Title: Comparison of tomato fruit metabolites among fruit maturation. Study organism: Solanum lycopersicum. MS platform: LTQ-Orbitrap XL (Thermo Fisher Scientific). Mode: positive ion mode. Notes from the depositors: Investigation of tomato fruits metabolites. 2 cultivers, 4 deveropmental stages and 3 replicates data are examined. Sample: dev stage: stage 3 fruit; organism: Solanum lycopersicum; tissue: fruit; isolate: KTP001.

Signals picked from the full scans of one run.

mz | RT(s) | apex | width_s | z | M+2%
163.039 | 370 | 4.9e4 | 16 | - | -
234.112 | 374 | 1.1e5 | 14 | - | -
578.211 | 374 | 4.5e4 | 6 | - | -
578.246 | 374 | 4.4e4 | 16 | - | -
326.145 | 374 | 3.8e4 | 14 | - | -
267.170 | 375 | 9.0e4 | 18 | - | -
327.078 | 375 | 6.2e4 | 10 | - | -
251.143 | 375 | 5.7e4 | 19 | - | -
251.146 | 375 | 5.3e4 | 10 | - | -
251.133 | 375 | 5.1e4 | 16 | - | -
346.132 | 375 | 4.4e4 | 22 | - | -
204.123 | 375 | 3.6e4 | 36 | - | -
578.438 | 377 | 3.4e4 | 14 | - | -
578.564 | 378 | 4.0e4 | 10 | - | -
102.055 | 380 | 3.2e5 | 47 | - | -
156.654 | 380 | 1.0e5 | 12 | - | -
329.327 | 380 | 4.5e4 | 13 | - | -
218.102 | 380 | 3.4e4 | 25 | - | -
578.265 | 380 | 3.4e4 | 15 | - | -
199.281 | 382 | 5.8e4 | 12 | - | -
148.141 | 382 | 5.4e4 | 21 | - | -
188.165 | 382 | 4.1e4 | 16 | - | -
352.233 | 382 | 3.4e4 | 45 | - | -
165.167 | 383 | 5.8e4 | 12 | - | -
436.342 | 383 | 4.7e4 | 51 | 1 | -
631.198 | 387 | 4.0e4 | 28 | - | -
578.194 | 389 | 3.4e4 | 15 | - | -
199.278 | 390 | 6.8e4 | 25 | - | -
327.087 | 393 | 5.9e4 | 6 | - | -
578.619 | 393 | 3.3e4 | 6 | - | -
578.585 | 393 | 3.3e4 | 15 | - | -
578.526 | 395 | 3.3e4 | 10 | - | -
144.084 | 397 | 9.0e4 | 10 | - | -
417.242 | 397 | 4.2e4 | 20 | 1 | -
144.074 | 399 | 3.2e4 | 17 | - | -
243.123 | 400 | 5.4e4 | 49 | - | -
144.067 | 400 | 4.0e4 | 4 | - | -
327.091 | 401 | 6.4e4 | 21 | - | -
578.379 | 401 | 4.3e4 | 6 | - | -
551.384 | 401 | 3.4e4 | 13 | - | -
199.282 | 402 | 6.9e4 | 50 | - | -
578.174 | 402 | 4.7e4 | 10 | 3 | -
578.452 | 404 | 4.4e4 | 28 | - | -
190.052 | 404 | 3.7e4 | 324 | - | -
144.086 | 405 | 5.6e4 | 6 | - | -
199.278 | 405 | 3.7e4 | 45 | - | -
327.070 | 406 | 6.3e4 | 9 | - | -
578.361 | 408 | 4.2e4 | 12 | - | -
190.057 | 408 | 3.8e4 | 225 | - | -
143.070 | 408 | 3.4e4 | 49 | - | -
578.340 | 408 | 3.3e4 | 18 | - | -
422.202 | 409 | 1.8e5 | 25 | - | -
207.102 | 409 | 8.6e4 | 14 | - | -
405.175 | 409 | 4.2e4 | 18 | - | -
578.442 | 409 | 4.0e4 | 8 | - | -
144.088 | 409 | 3.7e4 | 18 | - | -
161.112 | 409 | 3.3e4 | 7 | - | -
225.112 | 412 | 8.6e4 | 25 | - | -
318.155 | 413 | 5.5e4 | 20 | - | -
131.053 | 413 | 5.2e4 | 247 | - | -
423.205 | 413 | 3.5e4 | 22 | - | -
234.134 | 413 | 3.4e4 | 15 | - | -
136.062 | 414 | 5.9e4 | 12 | - | -
115.050 | 416 | 3.4e4 | 10 | - | -
121.122 | 417 | 1.9e5 | 208 | - | -
578.241 | 417 | 4.3e4 | 10 | - | -
578.223 | 417 | 3.4e4 | 10 | - | -
578.350 | 420 | 6.5e4 | 7 | - | -
327.087 | 420 | 5.3e4 | 5 | - | -
578.371 | 420 | 3.9e4 | 15 | - | -
578.201 | 422 | 3.8e4 | 10 | - | -
327.077 | 424 | 5.7e4 | 26 | - | -
232.154 | 424 | 4.4e4 | 59 | - | -
153.091 | 424 | 4.1e4 | 62 | - | -
340.160 | 424 | 3.9e4 | 24 | - | -
180.102 | 426 | 5.4e4 | 12 | - | -
325.092 | 433 | 1.2e5 | 23 | 1 | -
127.039 | 434 | 3.2e5 | 173 | - | -
104.071 | 434 | 1.1e5 | 109 | - | -
578.416 | 434 | 4.1e4 | 14 | - | -
578.394 | 434 | 3.8e4 | 12 | - | -
578.690 | 436 | 3.4e4 | 16 | - | -
139.039 | 436 | 3.2e4 | 14 | - | -
144.066 | 438 | 4.0e4 | 128 | - | -
578.612 | 438 | 3.5e4 | 18 | - | -
327.083 | 440 | 5.9e4 | 23 | - | -
578.513 | 441 | 3.4e4 | 21 | - | -
578.377 | 443 | 3.5e4 | 36 | - | -
346.132 | 445 | 1.1e5 | 23 | 1 | -
199.282 | 445 | 7.4e4 | 7 | - | -
343.102 | 447 | 4.6e4 | 22 | - | -
578.333 | 450 | 3.6e4 | 25 | - | -
217.155 | 452 | 1.9e5 | 14 | 1 | -
181.050 | 452 | 7.2e4 | 23 | - | -
199.284 | 452 | 6.6e4 | 37 | - | -
401.114 | 454 | 2.0e5 | 18 | 1 | -
469.145 | 456 | 1.0e5 | 14 | 1 | -
248.113 | 456 | 4.8e4 | 18 | - | -
578.310 | 456 | 3.5e4 | 20 | - | -
167.090 | 456 | 3.3e4 | 34 | - | -
631.198 | 458 | 2.2e5 | 12 | 1 | -
199.286 | 459 | 6.9e4 | 7 | - | -
327.081 | 459 | 5.6e4 | 7 | - | -
327.098 | 463 | 4.9e4 | 34 | - | -
578.353 | 463 | 3.7e4 | 30 | - | -
312.165 | 463 | 3.3e4 | 11 | - | -
316.212 | 466 | 3.4e4 | 27 | - | -
235.177 | 468 | 4.9e4 | 23 | - | -
262.165 | 470 | 4.1e4 | 75 | - | -
578.299 | 470 | 3.3e4 | 28 | - | -
578.275 | 470 | 3.3e4 | 37 | - | -
102.055 | 472 | 2.9e5 | 75 | 1 | -
578.182 | 472 | 3.5e4 | 12 | 3 | -
180.087 | 473 | 1.8e5 | 20 | 1 | -
282.155 | 473 | 1.8e5 | 14 | 1 | -
265.128 | 473 | 7.2e4 | 16 | - | -
392.155 | 473 | 3.4e4 | 11 | - | -
199.285 | 475 | 5.9e4 | 27 | - | -
217.097 | 475 | 4.1e4 | 18 | - | -
344.134 | 475 | 3.3e4 | 20 | - | -
292.212 | 477 | 6.9e4 | 27 | - | -
327.108 | 477 | 4.8e4 | 18 | - | -
578.505 | 477 | 4.0e4 | 16 | - | -
181.086 | 477 | 3.2e4 | 18 | - | -
362.144 | 479 | 2.3e5 | 18 | 1 | -
165.055 | 479 | 1.5e5 | 20 | 1 | -
147.044 | 479 | 6.8e4 | 18 | - | -
578.453 | 481 | 4.2e4 | 21 | - | -
327.086 | 482 | 5.9e4 | 39 | - | -
295.139 | 484 | 9.0e4 | 16 | - | -
312.165 | 484 | 8.8e4 | 14 | 1 | -
199.288 | 484 | 6.3e4 | 25 | - | -
327.081 | 486 | 6.1e4 | 23 | - | -
517.155 | 486 | 4.2e4 | 14 | - | -
181.050 | 490 | 2.0e5 | 18 | 1 | -
343.102 | 490 | 1.5e5 | 23 | 1 | -
163.039 | 490 | 1.3e5 | 23 | - | -
427.055 | 490 | 4.4e4 | 16 | - | -
578.028 | 491 | 3.9e4 | 15 | - | -
190.087 | 491 | 3.8e4 | 114 | - | -
266.162 | 493 | 2.3e5 | 15 | 2 | -
531.318 | 493 | 7.4e4 | 11 | - | -
199.293 | 493 | 6.1e4 | 11 | - | -
327.096 | 493 | 5.4e4 | 9 | - | -
199.291 | 497 | 6.0e4 | 27 | - | -
577.988 | 497 | 4.2e4 | 13 | - | -
577.971 | 497 | 4.2e4 | 28 | - | -
235.175 | 497 | 4.2e4 | 13 | - | -
145.050 | 499 | 3.3e5 | 20 | - | -
464.176 | 499 | 3.7e4 | 15 | - | -
102.055 | 502 | 3.0e5 | 83 | - | -
158.003 | 502 | 2.5e5 | 83 | - | -
325.092 | 502 | 2.3e5 | 18 | 1 | -
199.293 | 502 | 6.9e4 | 21 | - | -
503.146 | 502 | 6.8e4 | 18 | 1 | -
245.138 | 502 | 4.6e4 | 64 | - | -
577.958 | 502 | 4.1e4 | 15 | - | -
362.145 | 504 | 1.9e5 | 14 | 1 | -
450.197 | 508 | 2.4e5 | 16 | 1 | -
342.176 | 508 | 1.5e5 | 16 | 1 | -
163.097 | 508 | 1.5e5 | 12 | - | -
325.149 | 508 | 1.3e5 | 12 | 1 | -
117.091 | 508 | 5.1e4 | 16 | - | -
578.104 | 508 | 3.6e4 | 35 | - | -
225.112 | 509 | 1.2e5 | 18 | 1 | -
207.102 | 509 | 1.0e5 | 14 | 1 | -
405.175 | 509 | 7.7e4 | 18 | - | -
387.165 | 509 | 7.4e4 | 16 | - | -
578.216 | 509 | 3.7e4 | 11 | - | -
188.071 | 509 | 3.6e4 | 21 | - | -
327.102 | 511 | 5.2e4 | 7 | - | -
578.164 | 511 | 3.9e4 | 28 | - | -
422.202 | 513 | 3.6e4 | 16 | - | -
578.048 | 513 | 3.5e4 | 42 | - | -
261.087 | 515 | 5.7e4 | 17 | - | -
578.322 | 515 | 3.6e4 | 19 | - | -
578.339 | 517 | 3.3e4 | 14 | - | -
327.114 | 518 | 6.4e4 | 10 | - | -
247.133 | 521 | 5.8e4 | 14 | - | -
490.265 | 523 | 4.1e4 | 18 | - | -
353.144 | 523 | 3.9e4 | 13 | - | -
792.292 | 523 | 3.6e4 | 10 | - | -
335.134 | 525 | 2.9e5 | 16 | 1 | -
370.171 | 525 | 7.4e4 | 15 | - | -
274.201 | 525 | 5.9e4 | 26 | - | -
788.334 | 525 | 4.3e4 | 8 | - | -
467.189 | 525 | 3.5e4 | 14 | - | -
147.044 | 526 | 2.6e5 | 11 | 1 | -
578.281 | 526 | 3.7e4 | 20 | - | -
260.113 | 526 | 3.5e4 | 10 | - | -
578.228 | 526 | 3.2e4 | 32 | - | -
199.296 | 528 | 6.2e4 | 9 | - | -
180.102 | 528 | 4.4e4 | 14 | - | -
190.046 | 528 | 3.5e4 | 268 | - | -
344.142 | 528 | 3.3e4 | 16 | - | -
306.118 | 529 | 6.9e4 | 25 | - | -
147.044 | 531 | 3.1e5 | 8 | 1 | -
309.097 | 531 | 1.3e5 | 19 | - | -
327.107 | 531 | 7.9e4 | 9 | - | -
577.976 | 531 | 3.3e4 | 27 | - | -
372.165 | 533 | 7.1e4 | 19 | 1 | -
199.293 | 533 | 7.0e4 | 67 | - | -
349.089 | 533 | 6.7e4 | 18 | - | -
182.081 | 533 | 6.5e4 | 19 | - | -
327.102 | 533 | 6.3e4 | 18 | - | -
183.031 | 533 | 5.5e4 | 18 | - | -
298.212 | 533 | 5.3e4 | 13 | - | -
381.027 | 533 | 4.1e4 | 18 | - | -
578.083 | 533 | 3.3e4 | 16 | - | -
131.049 | 534 | 3.7e4 | 16 | - | -
163.075 | 536 | 8.3e4 | 15 | - | -
360.129 | 536 | 6.4e4 | 13 | - | -
577.822 | 536 | 4.9e4 | 10 | - | -
231.113 | 536 | 4.5e4 | 15 | - | -
360.165 | 539 | 3.4e4 | 16 | - | -
577.717 | 541 | 3.6e4 | 17 | - | -
403.196 | 543 | 1.1e5 | 12 | 1 | -
223.133 | 543 | 7.6e4 | 16 | - | -
352.160 | 544 | 6.1e4 | 16 | - | -
155.070 | 544 | 3.7e4 | 19 | - | -
173.081 | 546 | 5.8e4 | 16 | - | -
193.122 | 546 | 5.7e4 | 16 | - | -
327.112 | 548 | 5.3e4 | 5 | - | -
185.117 | 548 | 3.7e4 | 28 | - | -
327.118 | 548 | 3.2e4 | 11 | - | -
450.197 | 550 | 2.0e5 | 14 | 1 | -
167.070 | 550 | 1.1e5 | 14 | - | -
109.101 | 550 | 4.2e4 | 18 | - | -
325.113 | 552 | 6.3e4 | 14 | - | -
362.181 | 552 | 4.2e4 | 14 | - | -
153.127 | 553 | 7.9e4 | 28 | - | -
285.097 | 553 | 6.4e4 | 16 | - | -
598.234 | 553 | 6.3e4 | 16 | 1 | -
327.101 | 553 | 6.2e4 | 9 | - | -
302.123 | 553 | 3.5e4 | 16 | - | -
578.317 | 555 | 4.6e4 | 21 | - | -
327.094 | 557 | 5.8e4 | 11 | - | -
276.180 | 557 | 4.9e4 | 18 | - | -
171.138 | 557 | 4.5e4 | 25 | - | -
578.335 | 557 | 3.5e4 | 12 | - | -
578.299 | 557 | 3.3e4 | 18 | - | -
307.176 | 559 | 7.6e4 | 14 | - | -
438.233 | 559 | 4.2e4 | 16 | - | -
325.092 | 562 | 1.7e5 | 24 | 1 | -
475.192 | 562 | 4.1e4 | 14 | - | -
343.102 | 564 | 1.8e5 | 14 | 1 | -
163.039 | 566 | 1.6e5 | 17 | 1 | -
327.083 | 566 | 6.5e4 | 10 | - | -
274.165 | 567 | 4.0e4 | 38 | - | -
181.050 | 569 | 2.6e5 | 15 | - | -
413.141 | 569 | 1.2e5 | 15 | 1 | -
281.099 | 569 | 5.9e4 | 10 | - | -
531.171 | 569 | 4.7e4 | 12 | - | -
327.087 | 569 | 4.1e4 | 13 | - | -
360.129 | 569 | 3.9e4 | 17 | - | -
517.155 | 571 | 6.4e4 | 15 | 1 | -
248.128 | 574 | 7.1e4 | 13 | - | -
398.202 | 575 | 5.7e4 | 11 | - | -
265.160 | 575 | 3.9e4 | 13 | - | -
265.149 | 575 | 3.6e4 | 15 | - | -
578.112 | 575 | 3.2e4 | 41 | - | -
376.160 | 579 | 2.8e5 | 15 | 1 | -
197.081 | 579 | 6.0e4 | 22 | - | -
327.113 | 579 | 4.1e4 | 14 | - | -
179.070 | 580 | 3.8e4 | 36 | - | -
822.303 | 582 | 6.6e4 | 9 | 1 | -
235.176 | 582 | 3.7e4 | 24 | - | -
327.107 | 584 | 1.3e5 | 16 | 1 | -
276.180 | 584 | 9.4e4 | 15 | - | -
258.170 | 584 | 8.0e4 | 16 | - | -
147.044 | 584 | 7.2e4 | 16 | - | -
379.136 | 584 | 3.8e4 | 9 | - | -
145.050 | 586 | 2.9e5 | 11 | - | -
244.118 | 586 | 6.2e4 | 19 | - | -
344.134 | 586 | 5.6e4 | 19 | 1 | -
319.151 | 587 | 3.1e5 | 14 | 1 | -
102.055 | 587 | 2.5e5 | 11 | - | -
235.184 | 587 | 5.9e4 | 27 | - | -
327.095 | 587 | 5.3e4 | 12 | - | -
349.089 | 587 | 3.8e4 | 12 | - | -
107.070 | 587 | 3.5e4 | 22 | - | -
153.127 | 589 | 8.5e4 | 14 | - | -
218.102 | 589 | 3.5e4 | 16 | - | -
177.055 | 591 | 8.1e4 | 32 | 1 | 22
327.101 | 591 | 5.5e4 | 21 | - | -
351.201 | 591 | 4.4e4 | 9 | - | -
195.065 | 593 | 1.6e5 | 16 | 1 | -
374.144 | 593 | 6.5e4 | 14 | - | -
199.296 | 593 | 6.2e4 | 19 | - | -
171.138 | 593 | 4.1e4 | 26 | - | -
578.251 | 594 | 3.3e4 | 22 | - | -
291.174 | 596 | 5.8e4 | 17 | - | -
577.924 | 596 | 4.3e4 | 24 | - | -
578.239 | 600 | 3.5e4 | 31 | - | -
188.071 | 600 | 3.4e4 | 14 | - | -
131.086 | 601 | 1.1e5 | 17 | - | -
434.238 | 601 | 4.8e4 | 17 | 1 | -
327.113 | 601 | 4.7e4 | 10 | - | -
411.162 | 601 | 3.9e4 | 14 | - | -
578.041 | 603 | 4.0e4 | 7 | - | -
578.100 | 603 | 3.2e4 | 16 | - | -
984.356 | 605 | 3.8e4 | 12 | - | -
191.107 | 606 | 6.3e4 | 17 | - | -
389.181 | 606 | 4.7e4 | 12 | - | -
578.337 | 608 | 4.6e4 | 11 | - | -
327.125 | 610 | 5.6e4 | 11 | - | -
145.028 | 611 | 6.1e4 | 13 | - | -
181.050 | 611 | 4.2e4 | 20 | - | -
582.239 | 613 | 1.1e5 | 12 | 1 | -
360.129 | 613 | 3.9e4 | 12 | - | -
245.186 | 613 | 3.4e4 | 12 | - | -
822.303 | 614 | 7.1e4 | 9 | 1 | -
199.301 | 614 | 6.6e4 | 4 | - | -
226.547 | 614 | 6.2e4 | 18 | - | -
190.065 | 614 | 4.2e4 | 220 | - | -
190.060 | 614 | 3.9e4 | 309 | - | -
577.993 | 614 | 3.3e4 | 14 | - | -
295.102 | 616 | 1.3e5 | 12 | - | -
225.528 | 616 | 5.0e4 | 20 | - | -
457.155 | 616 | 4.3e4 | 14 | - | -
190.072 | 616 | 3.8e4 | 255 | - | -
549.254 | 616 | 3.5e4 | 7 | - | -
578.032 | 616 | 3.3e4 | 12 | - | -
626.229 | 617 | 3.2e5 | 12 | 1 | 4
377.084 | 617 | 1.2e5 | 20 | 1 | -
578.124 | 617 | 5.6e4 | 7 | - | -
439.055 | 617 | 4.6e4 | 23 | - | -
455.027 | 617 | 4.6e4 | 23 | - | -
190.057 | 617 | 3.8e4 | 148 | - | -
190.065 | 617 | 3.7e4 | 51 | - | -
726.224 | 619 | 2.5e5 | 12 | 1 | -
145.028 | 619 | 8.2e4 | 7 | - | -
325.113 | 619 | 7.4e4 | 12 | - | -
425.066 | 619 | 6.9e4 | 18 | - | -
731.179 | 619 | 4.9e4 | 17 | 1 | -
578.073 | 619 | 4.6e4 | 12 | - | -
163.035 | 619 | 4.4e4 | 9 | - | -
578.159 | 619 | 4.3e4 | 12 | - | -
190.058 | 619 | 3.8e4 | 91 | - | -
190.050 | 619 | 3.6e4 | 26 | - | -
344.228 | 619 | 3.6e4 | 12 | - | -
419.073 | 619 | 3.3e4 | 11 | - | -
190.041 | 619 | 3.3e4 | 146 | - | -
393.058 | 619 | 3.2e4 | 18 | - | -
190.075 | 619 | 3.2e4 | 114 | - | -
400.160 | 620 | 1.1e5 | 15 | - | -
355.113 | 620 | 9.7e4 | 9 | - | -
355.093 | 620 | 8.7e4 | 11 | - | -
355.091 | 620 | 7.8e4 | 15 | - | -
199.295 | 620 | 6.6e4 | 18 | - | -
327.094 | 620 | 6.1e4 | 9 | - | -
374.076 | 620 | 5.8e4 | 9 | 2 | -
355.075 | 620 | 5.2e4 | 12 | - | -
355.131 | 620 | 5.2e4 | 11 | - | -
578.199 | 620 | 3.8e4 | 11 | - | -
355.110 | 622 | 7.4e4 | 18 | - | -
217.542 | 622 | 6.7e4 | 15 | - | -
238.055 | 622 | 3.7e4 | 15 | - | -
223.096 | 622 | 3.4e4 | 20 | - | -
334.140 | 623 | 9.9e4 | 14 | - | -
335.134 | 623 | 6.4e4 | 12 | - | -
811.418 | 623 | 4.5e4 | 12 | - | -
370.171 | 623 | 4.3e4 | 19 | - | -
578.020 | 623 | 3.7e4 | 16 | - | -
438.233 | 625 | 3.1e5 | 14 | 1 | -
276.181 | 625 | 1.7e5 | 14 | 1 | -
241.107 | 625 | 9.7e4 | 14 | - | -
578.148 | 625 | 3.5e4 | 25 | - | -
578.223 | 626 | 5.2e4 | 17 | - | -
248.113 | 626 | 3.5e4 | 32 | - | -
282.097 | 628 | 1.1e5 | 16 | 1 | -
327.080 | 628 | 5.5e4 | 10 | - | -
235.184 | 628 | 3.8e4 | 13 | - | -
236.092 | 628 | 3.6e4 | 23 | - | -
327.086 | 630 | 5.2e4 | 24 | - | -
578.132 | 630 | 3.4e4 | 14 | - | -
199.296 | 633 | 5.9e4 | 9 | - | -
209.117 | 635 | 2.7e5 | 12 | 1 | -
354.176 | 635 | 2.5e5 | 12 | 1 | -
406.207 | 635 | 1.3e5 | 16 | 1 | -
175.097 | 635 | 1.0e5 | 14 | - | -
157.086 | 637 | 7.3e4 | 52 | - | -
578.207 | 637 | 3.4e4 | 11 | - | -
434.238 | 637 | 3.3e4 | 14 | - | -
295.165 | 641 | 7.0e4 | 13 | - | -
607.234 | 641 | 4.2e4 | 14 | - | -
578.121 | 641 | 3.5e4 | 20 | - | -
327.090 | 642 | 5.3e4 | 18 | - | -
578.433 | 644 | 3.6e4 | 18 | - | -
235.175 | 644 | 3.3e4 | 21 | - | -
374.145 | 648 | 8.5e4 | 14 | 1 | -
578.264 | 650 | 3.7e4 | 22 | - | -
327.107 | 651 | 4.7e4 | 5 | - | -
197.081 | 651 | 4.5e4 | 14 | - | -
389.155 | 655 | 1.3e5 | 16 | 1 | -
327.101 | 655 | 5.8e4 | 27 | - | -
578.219 | 655 | 3.4e4 | 14 | - | -
465.216 | 655 | 3.4e4 | 9 | - | -
210.076 | 657 | 1.2e5 | 16 | - | -
457.112 | 659 | 6.8e4 | 16 | - | -
